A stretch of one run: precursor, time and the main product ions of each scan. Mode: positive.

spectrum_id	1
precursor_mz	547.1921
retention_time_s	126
mz,abundance %
233.0833,12
236.9784,2
337.1019,100
338.1041,15
339.0678,2
339.1107,2
435.1366,3

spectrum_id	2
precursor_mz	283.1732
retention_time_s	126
mz,abundance %
89.0584,22
91.0531,14
109.1014,23
133.0854,48
135.1223,13
167.1410,12
177.1033,43
177.1635,21
183.1361,16
183.1677,13
247.2384,22
265.1491,17
265.2529,21
283.1711,100

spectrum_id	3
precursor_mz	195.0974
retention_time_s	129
mz,abundance %
105.0344,13
121.0229,5
179.0728,10
195.0978,100

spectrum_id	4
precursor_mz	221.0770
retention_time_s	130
mz,abundance %
97.0313,3
105.0350,7
203.1304,11
217.0644,8
221.0774,100

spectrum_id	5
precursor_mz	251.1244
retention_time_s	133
mz,abundance %
87.0430,8
119.0824,5
189.0879,4
191.0154,6
193.1063,5
197.9918,6
217.1042,7
223.0801,4
228.0730,5
232.0289,4
233.0602,4
235.2017,4
251.1226,100

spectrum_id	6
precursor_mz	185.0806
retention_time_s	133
mz,abundance %
83.0850,12
123.0786,25
125.0473,4
151.0781,17
153.0588,14
154.0576,12
167.1050,25
169.0547,26
180.0152,12
185.0840,100

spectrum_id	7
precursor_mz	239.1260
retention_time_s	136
mz,abundance %
107.0880,13
117.0878,20
163.0525,32
163.0763,64
176.0987,14
179.1119,14
182.0448,19
211.1369,15
214.9415,16
221.0625,12
221.1024,25
221.1550,12
237.1197,11
239.1234,100

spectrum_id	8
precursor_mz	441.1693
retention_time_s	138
mz,abundance %
122.9983,5
135.0426,6
211.0649,5
233.0446,5
233.0717,22
239.1179,4
245.0892,4
275.1032,4
283.1400,4
293.0922,4
319.0941,4
350.0569,4
360.1429,4
441.1693,100

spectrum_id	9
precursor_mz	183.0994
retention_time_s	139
mz,abundance %
95.0846,15
97.9596,9
106.9425,9
113.9666,11
155.0719,10
159.9664,12
165.0810,26
166.0982,12
173.0504,10
183.0992,100

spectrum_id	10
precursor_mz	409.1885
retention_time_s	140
mz,abundance %
213.0988,4
215.1500,4
230.1721,4
277.0245,3
322.0449,4
339.2171,6
340.2290,4
343.1913,3
359.2484,5
391.1284,3
391.2006,12
407.1520,4
407.1974,7
409.1841,100

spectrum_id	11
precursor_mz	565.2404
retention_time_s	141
mz,abundance %
223.1046,5
250.9376,5
251.1204,100
252.1301,8
253.1382,5
285.0776,5
303.0723,10
337.0136,5
337.0719,13
337.1087,27
338.1051,10
365.1335,8
435.1367,5
563.1251,5

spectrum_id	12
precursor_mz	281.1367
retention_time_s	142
mz,abundance %
95.0777,14
97.0677,15
109.1011,18
110.0694,14
121.0986,16
129.0904,29
166.0820,13
167.1432,16
181.1232,13
217.0435,13
239.9451,13
263.1405,14
265.0869,16
281.1326,100

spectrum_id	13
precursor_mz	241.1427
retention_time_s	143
mz,abundance %
99.0303,10
105.0297,10
109.0568,11
143.1137,15
163.0839,13
164.0667,14
166.0877,14
181.0875,19
201.1819,10
207.1204,11
207.1438,9
224.0494,10
233.0160,14
241.1403,100

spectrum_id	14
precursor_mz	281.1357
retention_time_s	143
mz,abundance %
95.0845,61
135.1161,71
143.1061,58
157.0111,70
177.1644,70
185.1641,58
204.0390,100
243.0597,78
247.2373,74
259.0259,80
263.2375,83
265.2556,83
279.0843,96
279.1230,76

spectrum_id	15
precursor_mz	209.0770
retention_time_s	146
mz,abundance %
105.0391,7
119.0847,8
149.0549,22
179.0513,9
191.1780,4
192.1119,6
209.0753,100

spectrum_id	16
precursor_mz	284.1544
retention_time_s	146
mz,abundance %
123.1144,16
135.1165,26
143.1007,17
149.1184,17
153.1239,24
172.0127,18
201.0028,15
215.0554,18
229.1186,16
247.2426,50
265.0752,29
265.1029,16
265.1418,79
284.1513,100

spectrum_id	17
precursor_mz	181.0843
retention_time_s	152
mz,abundance %
97.9864,10
140.0420,14
140.9473,11
159.9697,12
163.1001,8
177.9676,7
181.0838,100

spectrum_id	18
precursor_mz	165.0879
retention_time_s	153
mz,abundance %
105.0352,71
106.0266,100
124.0767,75
155.0949,85

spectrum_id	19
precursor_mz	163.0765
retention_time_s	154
mz,abundance %
105.0148,7
105.0345,33
157.0549,5
163.0779,100

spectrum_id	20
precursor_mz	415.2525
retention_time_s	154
mz,abundance %
87.0781,47
89.0577,39
133.0843,100
134.0935,35
156.1077,35
169.0393,42
178.1181,47
185.0598,39
217.0883,40
265.1711,55
271.0421,40
298.0519,39
327.2049,54
413.2672,58

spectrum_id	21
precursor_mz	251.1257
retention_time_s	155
mz,abundance %
111.0355,7
121.0996,7
122.0913,5
139.1116,8
168.0733,6
168.1100,7
182.0903,7
186.0879,7
187.1122,6
191.1006,7
209.1038,9
209.1356,5
217.0736,5
251.1223,100

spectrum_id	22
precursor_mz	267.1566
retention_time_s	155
mz,abundance %
162.1006,8
183.0347,5
185.1920,6
230.9946,5
231.1021,7
231.1237,12
233.1220,5
233.1715,6
248.1438,5
248.2424,5
249.1045,12
249.1583,8
250.1446,10
267.1542,100

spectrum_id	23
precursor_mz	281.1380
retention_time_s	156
mz,abundance %
93.0664,7
109.0925,9
157.1040,7
168.9967,8
183.0205,9
195.1658,8
205.0847,7
223.1910,12
263.1221,9
265.1436,10
265.2510,27
279.1216,12
279.1903,7
281.1358,100

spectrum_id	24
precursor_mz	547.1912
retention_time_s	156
mz,abundance %
93.0663,2
231.0540,3
233.0775,14
234.0813,3
240.1079,2
251.1183,3
296.1095,2
299.1225,3
327.0313,2
337.1017,100
338.1093,21
339.1125,2
365.1358,4
545.2452,2

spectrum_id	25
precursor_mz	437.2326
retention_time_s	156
mz,abundance %
125.0901,14
163.0349,15
219.1747,10
225.0782,12
232.0861,12
233.0878,9
263.0746,10
268.1672,15
289.1632,10
325.1928,11
397.1855,14
420.2040,11
435.2063,14
437.2296,100

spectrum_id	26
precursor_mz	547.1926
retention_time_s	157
mz,abundance %
181.0525,3
212.0199,3
233.0772,15
249.0594,4
337.1053,100
337.1609,3
338.1080,24
365.1346,8
371.1317,3
371.1593,6
373.1450,3
375.9471,3
387.1192,9
547.1930,3

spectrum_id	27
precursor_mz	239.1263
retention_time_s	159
mz,abundance %
83.0670,17
95.0305,18
95.0522,16
99.0470,16
105.0277,14
147.0679,19
163.0743,100
193.0860,13
221.0797,18
221.1523,15
223.1033,24
231.1502,13
235.0239,13
237.1024,16

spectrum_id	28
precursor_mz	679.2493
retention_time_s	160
mz,abundance %
337.1026,53
338.1057,13
339.1090,3
365.0400,4
365.1343,100
366.0971,5
366.1380,15
367.1117,2
367.1435,5

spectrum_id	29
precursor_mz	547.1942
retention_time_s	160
mz,abundance %
85.0308,4
233.0775,21
235.1005,4
261.1138,4
263.1273,4
267.1609,4
305.1320,5
336.9903,4
337.1020,100
338.1132,21
339.0923,8
339.1181,8
365.1387,5
481.2327,8

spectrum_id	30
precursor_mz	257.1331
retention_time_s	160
mz,abundance %
105.0355,21
106.0361,15
111.1134,14
125.0930,12
142.0867,13
169.0406,14
195.0399,12
195.0979,16
201.1084,13
219.2081,13
233.0317,23
234.0502,14
238.9709,12
257.1360,100

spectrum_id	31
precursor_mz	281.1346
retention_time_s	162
mz,abundance %
97.0689,10
124.0820,10
125.0820,11
139.1089,18
167.0867,9
211.1089,8
215.0499,10
217.0661,11
235.0884,9
245.1855,11
245.2356,9
251.0963,13
267.0340,11
281.1342,100

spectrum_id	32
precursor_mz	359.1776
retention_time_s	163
mz,abundance %
81.0345,10
139.0403,12
163.0760,100
164.0776,21
165.0849,11
169.0870,12
181.0526,10
195.0846,10
197.0024,12
197.0456,14
216.9781,14
252.0448,10
305.0844,12
357.1574,12

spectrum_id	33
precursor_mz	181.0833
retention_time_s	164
mz,abundance %
93.0628,8
99.0453,9
125.0666,11
129.0598,8
134.0605,7
134.9533,12
145.0562,7
159.9537,6
163.0600,8
164.0822,7
165.1617,6
181.0797,100

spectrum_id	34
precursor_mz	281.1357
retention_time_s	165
mz,abundance %
121.0709,7
137.0093,6
139.0065,5
149.1183,5
160.9798,5
165.0754,6
165.1043,6
166.1310,6
171.1110,5
181.1563,8
189.0176,7
247.1138,5
251.1078,5
281.1348,100

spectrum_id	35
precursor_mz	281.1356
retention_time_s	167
mz,abundance %
153.1272,8
163.0452,9
171.1298,12
183.0962,9
189.0856,10
227.1800,8
238.9854,10
245.1450,9
247.2438,11
263.2327,13
265.1313,12
265.2449,11
279.2293,11
281.1334,100

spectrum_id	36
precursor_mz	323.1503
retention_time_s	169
mz,abundance %
167.0667,10
177.1493,9
189.1058,9
190.7789,8
257.0219,8
265.2573,13
269.1315,8
293.0934,10
304.2169,8
307.0972,8
307.1522,15
321.1398,17
321.2365,11
323.1469,100

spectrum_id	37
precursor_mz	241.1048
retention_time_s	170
mz,abundance %
102.0833,5
107.0818,5
109.1056,5
143.1087,15
149.0715,7
163.0525,5
163.0809,6
165.0926,12
177.1209,6
183.0881,6
201.1845,5
205.0956,8
222.1319,5
241.1015,100

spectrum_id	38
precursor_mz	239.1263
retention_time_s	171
mz,abundance %
94.0602,19
99.0407,22
99.0787,23
105.0225,23
105.0338,21
127.1115,19
153.0909,37
163.0776,100
164.0802,22
175.1165,18
181.0820,15
196.0172,20
197.1058,20
239.1249,75

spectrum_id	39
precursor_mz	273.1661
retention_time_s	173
mz,abundance %
84.9621,14
89.0623,3
95.0899,9
110.0658,9
173.1015,7
181.0590,11
203.1400,4
233.1074,11
235.1389,15
239.1258,9
244.1555,12
249.0425,9
271.2045,22
273.1642,100

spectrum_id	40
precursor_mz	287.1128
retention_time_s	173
mz,abundance %
109.0698,14
161.0634,11
169.0597,14
175.1495,19
181.0469,11
187.1133,14
199.0519,13
237.0158,14
245.0799,13
279.0151,19
283.0289,19
285.0965,11
285.1345,100
285.1824,12

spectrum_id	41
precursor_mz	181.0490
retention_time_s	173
mz,abundance %
81.0675,17
97.9707,23
107.0685,27
112.9896,24
133.9879,18
139.9656,18
142.0271,17
143.9524,17
157.0513,20
159.9751,17
163.1317,100
165.0879,17
177.9800,19
181.0527,98

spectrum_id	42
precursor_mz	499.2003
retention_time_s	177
mz,abundance %
181.0471,6
185.1156,23
227.0439,5
233.0714,6
267.1596,19
310.1346,5
337.0501,18
337.1020,100
338.1066,30
339.1219,5
349.2085,5
385.1320,5
415.1711,5
499.2006,29

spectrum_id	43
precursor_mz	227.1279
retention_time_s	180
mz,abundance %
106.0435,16
109.0991,11
123.0780,11
125.0881,11
127.0830,10
127.1087,10
129.0388,9
149.0596,10
151.1129,9
169.1203,10
173.1294,9
191.1431,19
209.1521,33
227.1249,100

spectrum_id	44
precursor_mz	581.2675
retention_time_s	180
mz,abundance %
115.0386,5
265.1054,6
265.1443,11
267.1548,100
268.1584,17
331.0726,5
337.1034,36
338.1044,7
341.1900,4
365.1292,5
365.1488,5
485.1771,6
578.2029,43
579.2179,15

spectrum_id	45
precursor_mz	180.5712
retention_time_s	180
mz,abundance %
99.0441,64
138.0855,52
140.9552,58
148.0498,48
157.0719,62
162.0584,47
163.1124,74
163.1357,100
165.0475,53
173.0476,51
178.9745,63
179.0703,100

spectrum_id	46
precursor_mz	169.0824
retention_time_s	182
mz,abundance %
99.0837,18
105.0392,30
141.0546,7
151.0577,8
153.0506,12
169.0814,100

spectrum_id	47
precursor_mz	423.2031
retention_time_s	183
mz,abundance %
121.1101,21
151.0475,23
163.0801,27
167.0690,100
181.0892,33
193.0949,30
195.0913,30
247.0879,22
249.0807,24
261.1070,42
262.1066,27
266.1035,23
283.0933,24
423.2092,64

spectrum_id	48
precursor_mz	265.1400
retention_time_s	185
mz,abundance %
141.0867,2
181.1347,2
189.0857,2
190.0613,3
205.0621,3
205.0864,3
206.0851,2
209.1064,2
235.0784,2
240.7362,2
246.0715,2
248.1085,2
249.1472,4
265.1396,100

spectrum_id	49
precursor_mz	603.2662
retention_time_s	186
mz,abundance %
209.0488,3
227.0603,15
228.0586,2
245.0684,15
263.0768,17
264.0751,3
337.1032,2
365.1368,4
415.1607,100
416.1631,20
417.1682,3
433.1768,5

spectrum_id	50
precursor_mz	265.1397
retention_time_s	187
mz,abundance %
173.0560,4
190.0495,2
203.0706,1
205.0739,3
205.1052,1
206.0843,1
209.1131,2
217.0791,1
223.0761,2
229.0896,1
235.0961,2
249.1176,2
249.1513,2
265.1397,100

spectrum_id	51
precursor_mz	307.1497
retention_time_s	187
mz,abundance %
131.0612,4
149.0501,4
172.0744,3
188.1260,4
205.1994,3
255.0860,2
265.1005,2
286.0448,4
290.1373,4
291.2391,3
291.6794,2
305.1288,10
305.1757,4
307.1505,100

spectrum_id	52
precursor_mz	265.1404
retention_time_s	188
mz,abundance %
158.1125,1
159.0779,1
173.0594,2
173.0985,1
190.0666,1
197.1171,1
205.0851,6
209.0915,1
209.1146,1
217.0943,1
235.0962,1
249.1043,3
249.1479,4
265.1397,100

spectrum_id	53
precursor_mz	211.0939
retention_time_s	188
mz,abundance %
95.0906,8
105.0320,40
143.9960,8
149.0349,17
149.0602,96
150.0227,7
150.0578,7
154.0932,6
155.0432,12
155.9817,7
166.1118,7
192.1546,6
209.0347,7
211.0926,100

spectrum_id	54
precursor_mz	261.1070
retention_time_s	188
mz,abundance %
109.0619,4
111.0789,4
140.0751,3
183.1262,3
207.1375,3
215.0126,3
221.0749,3
225.1487,12
227.1404,3
245.0034,3
245.1036,3
245.1324,3
245.1572,3
261.1059,100

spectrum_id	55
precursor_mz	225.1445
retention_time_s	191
mz,abundance %
79.0170,9
99.0744,7
105.0440,11
125.0603,10
127.0786,10
151.1443,8
153.1363,9
163.0918,7
167.1401,8
185.0458,8
207.0330,7
207.1458,14
209.1563,8
225.1440,100

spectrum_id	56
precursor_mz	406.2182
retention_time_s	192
mz,abundance %
133.0906,71
155.0902,54
161.0534,57
163.0815,56
167.0308,100
177.1124,52
181.0944,62
233.0882,69
251.1560,70
319.1221,60
337.1060,60
361.1369,64
374.1105,57
404.2336,56

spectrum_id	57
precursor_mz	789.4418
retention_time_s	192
mz,abundance %
121.0731,6
174.0761,6
181.0880,7
185.1143,7
261.1510,6
283.1463,6
288.1558,6
313.1388,6
333.0966,7
336.1016,6
349.0749,6
369.2391,7
409.2083,7
789.4417,100

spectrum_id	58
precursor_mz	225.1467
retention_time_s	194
mz,abundance %
122.9840,11
137.0990,13
155.0873,5
165.0477,15
183.0989,8
201.9962,8
207.1038,8
207.1408,12
208.1356,19
209.1074,12
225.1448,100

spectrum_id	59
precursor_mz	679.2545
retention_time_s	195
mz,abundance %
163.0775,4
175.1126,4
181.0378,3
337.0524,11
337.1041,54
338.1008,10
357.0995,4
365.0355,4
365.1349,100
366.1322,27
367.1458,4
367.2095,6
379.1281,4
405.0219,4

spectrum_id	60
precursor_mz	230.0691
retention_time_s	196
mz,abundance %
100.9925,8
105.0352,79
106.0408,30
149.0574,21
150.0656,43
160.9875,21
179.0030,16
181.0145,6
183.9947,6
197.0076,24
211.0925,7
212.1038,49
215.0221,62
230.0698,100

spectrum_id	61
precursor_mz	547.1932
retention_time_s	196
mz,abundance %
181.0475,4
233.0747,12
337.1027,100
337.1615,2
338.1063,23

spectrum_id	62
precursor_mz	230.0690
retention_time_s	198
mz,abundance %
105.0345,98
149.0622,33
150.0635,72
160.9947,23
163.0296,14
178.9996,14
181.0349,14
183.9941,13
197.0020,25
207.0292,12
215.0199,35
216.0076,14
217.0440,18
230.0657,100

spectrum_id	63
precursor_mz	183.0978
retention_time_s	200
mz,abundance %
101.0468,8
115.0533,12
131.9744,9
147.1120,8
159.0019,10
159.9233,11
159.9833,11
161.0984,24
165.0546,11
165.0856,21
171.0038,8
173.0042,17
179.1059,8
183.1007,100

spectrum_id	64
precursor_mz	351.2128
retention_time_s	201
mz,abundance %
127.1211,4
157.0887,3
165.0437,3
209.0707,3
229.0814,4
237.1050,3
271.0953,3
291.0824,4
317.1587,4
333.2034,8
334.1616,4
349.1130,3
349.1750,5
351.2147,100

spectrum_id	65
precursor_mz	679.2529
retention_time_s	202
mz,abundance %
91.0530,3
291.1511,4
335.1907,6
337.0549,4
337.1046,52
338.0204,3
338.0732,4
338.1057,13
351.1959,3
365.0833,13
365.1357,100
365.2025,3
366.1455,17
367.1382,9

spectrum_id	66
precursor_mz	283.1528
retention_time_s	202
mz,abundance %
109.0968,47
167.1448,56
179.1191,42
191.1136,62
194.1138,41
195.1756,60
223.1109,87
223.1327,45
227.1705,40
247.2188,44
247.2399,100
265.1317,57
265.1511,50
265.2511,56

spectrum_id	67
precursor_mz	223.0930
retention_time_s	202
mz,abundance %
99.0470,100
109.0474,62
123.0776,29
125.1007,95
206.1214,57
207.1272,83
217.0709,64
219.0458,30

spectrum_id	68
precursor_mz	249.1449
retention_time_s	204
mz,abundance %
105.0338,4
147.0804,4
160.0875,8
191.0467,4
191.1171,8
208.8501,7
215.0242,11
216.0789,6
221.0940,5
231.1099,7
231.1499,6
233.0025,5
247.1730,4
249.1425,100

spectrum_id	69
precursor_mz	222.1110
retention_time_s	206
mz,abundance %
105.0210,58
135.0501,59
161.2008,63
176.1079,100
177.0519,67
181.0544,60
182.0922,79
183.0125,55
187.1174,71
192.0706,50
193.0556,83
193.1241,70
205.0986,79
205.1218,92

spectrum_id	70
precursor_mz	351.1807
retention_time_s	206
mz,abundance %
135.0710,36
167.0777,44
188.1393,35
235.0735,66
235.0939,71
239.0817,35
259.1508,33
283.0822,31
285.0667,33
307.1250,26
309.1339,29
333.1679,30
349.1260,34
349.1769,100

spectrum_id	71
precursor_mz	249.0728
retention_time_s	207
mz,abundance %
113.0229,18
129.0504,46
156.9316,16
164.1363,17
227.0706,20
232.9590,6
233.1089,13
249.0731,100

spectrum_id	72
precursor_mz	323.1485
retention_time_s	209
mz,abundance %
149.1276,4
167.1313,5
189.0629,5
213.0430,6
215.0224,6
215.1067,4
245.1455,4
283.2573,7
289.1285,5
305.1712,5
307.0959,5
307.1942,4
321.1626,8
323.1472,100

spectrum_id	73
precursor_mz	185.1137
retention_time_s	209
mz,abundance %
139.1111,100
144.1344,11
157.0846,33
161.0999,31
163.0828,25
163.1025,46
165.0934,27
181.0416,36
181.1200,36

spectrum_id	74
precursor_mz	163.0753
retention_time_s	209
mz,abundance %
90.9546,6
105.0332,100
106.0377,19

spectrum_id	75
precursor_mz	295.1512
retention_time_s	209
mz,abundance %
137.0917,6
163.0696,7
175.1107,5
179.1499,4
219.0597,4
249.0351,5
267.0516,5
278.1200,5
279.1401,7
279.1744,5
293.0073,6
293.0841,7
293.1147,4
295.1534,100

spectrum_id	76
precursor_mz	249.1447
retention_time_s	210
mz,abundance %
81.0704,6
118.0145,4
129.0546,8
151.1220,8
152.0470,6
169.0578,5
177.0165,2
183.1391,3
193.9690,4
215.1694,4
231.0510,5
233.9411,5
245.1028,6
249.1427,100

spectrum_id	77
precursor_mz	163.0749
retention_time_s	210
mz,abundance %
105.0303,28
107.0709,15
108.0773,8
145.0678,13
149.9815,11
163.0734,100

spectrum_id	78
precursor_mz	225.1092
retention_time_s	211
mz,abundance %
101.0538,7
117.9712,6
125.0307,7
127.0544,12
163.1152,9
171.0661,6
173.1481,7
179.1099,6
189.1288,10
195.1404,6
207.1314,9
208.1475,10
209.1411,11
225.1071,100

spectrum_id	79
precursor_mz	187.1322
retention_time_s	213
mz,abundance %
104.9731,15
105.0353,13
111.0796,14
141.1243,20
163.1146,8
164.1175,15
165.0919,12
168.0935,14
169.1207,42
181.1219,20
182.1264,10
187.1362,100

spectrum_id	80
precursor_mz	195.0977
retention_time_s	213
mz,abundance %
89.0614,95
136.0922,74
144.9748,79
149.1115,82
158.0679,28
171.9773,66
177.1247,67
189.9995,100
191.0500,64

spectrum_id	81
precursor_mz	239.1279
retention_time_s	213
mz,abundance %
99.0821,26
105.0058,41
105.0353,41
125.0674,27
125.1005,28
149.0627,21
149.1019,20
161.1326,21
163.0554,48
163.0785,100
211.1214,20
221.1079,23
221.1562,21
222.1570,21

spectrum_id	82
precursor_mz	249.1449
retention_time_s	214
mz,abundance %
95.0085,8
111.0791,11
160.9906,12
207.0842,9
209.0700,13
215.0004,7
215.0210,7
231.1077,9
233.1795,6
249.1427,100

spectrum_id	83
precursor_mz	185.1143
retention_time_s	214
mz,abundance %
85.0131,11
95.0828,9
107.0850,4
145.0987,17
146.9659,6
159.0845,6
161.1002,9
161.9395,11
163.0665,15
163.1089,27
167.0867,16
169.0571,6
179.9671,7
185.1119,100

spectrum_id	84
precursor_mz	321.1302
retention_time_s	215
mz,abundance %
93.0696,4
105.9513,5
139.0857,4
157.1266,4
175.1138,5
181.1199,4
191.0481,4
242.1208,4
250.8869,5
267.0519,6
275.1427,4
319.0736,5
319.1503,7
321.1302,100

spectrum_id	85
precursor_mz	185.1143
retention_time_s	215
mz,abundance %
85.0221,19
95.0844,10
107.0490,21
123.9433,20
125.0586,14
160.9597,17
163.0950,12
164.0979,12
181.1025,19
185.1139,100

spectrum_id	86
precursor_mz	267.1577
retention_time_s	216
mz,abundance %
127.1130,16
139.0382,10
161.0952,8
178.9718,10
184.0757,12
185.0845,15
209.1202,10
231.0819,7
231.1296,13
247.0832,9
249.1370,16
250.1627,8
257.0307,16
267.1567,100

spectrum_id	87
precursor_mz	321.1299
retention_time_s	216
mz,abundance %
99.0449,42
123.0462,47
123.1205,31
133.1095,37
151.0864,56
183.0454,65
187.1215,31
189.1083,57
228.1040,40
279.1699,38
301.1634,36
305.2002,47
319.1449,100
319.1904,33

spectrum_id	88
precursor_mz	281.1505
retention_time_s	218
mz,abundance %
111.0780,14
123.1137,9
165.0674,9
165.1393,9
179.1112,10
187.1192,11
191.1863,15
211.0071,9
211.0652,20
233.1378,9
247.2409,9
263.1273,10
264.2021,9
281.1494,100

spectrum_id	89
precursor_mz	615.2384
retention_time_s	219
mz,abundance %
81.0344,9
109.0648,15
121.0995,12
167.0758,9
173.0552,10
192.0770,11
295.2233,10
303.1103,17
303.1441,17
337.1059,28
415.1935,34
487.1227,10
613.2211,9
615.2354,100

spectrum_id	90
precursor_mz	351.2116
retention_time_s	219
mz,abundance %
151.0393,10
167.1007,9
171.0972,7
183.0927,8
219.0357,8
265.1497,8
267.0648,13
271.1597,10
278.1769,9
333.1753,11
349.1414,28
349.1770,56
349.2102,33
351.2117,100

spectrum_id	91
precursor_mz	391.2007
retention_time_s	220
mz,abundance %
83.0504,8
132.0527,7
141.0529,6
149.0320,7
166.0642,6
176.0625,6
179.0664,7
232.1784,6
333.1705,8
337.1136,7
373.1353,7
389.1281,7
389.2489,100
391.2036,69

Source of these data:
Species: Homo sapiens
Acquired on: maXis
Preparation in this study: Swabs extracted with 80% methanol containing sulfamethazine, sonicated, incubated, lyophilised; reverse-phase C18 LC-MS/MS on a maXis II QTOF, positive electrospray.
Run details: method: reverse phase C18, positive ESI, maXis II; clinical group: deceased; material: skin swab; extract: 80% methanol; treatment: decomposition of donor body outdoors
Study: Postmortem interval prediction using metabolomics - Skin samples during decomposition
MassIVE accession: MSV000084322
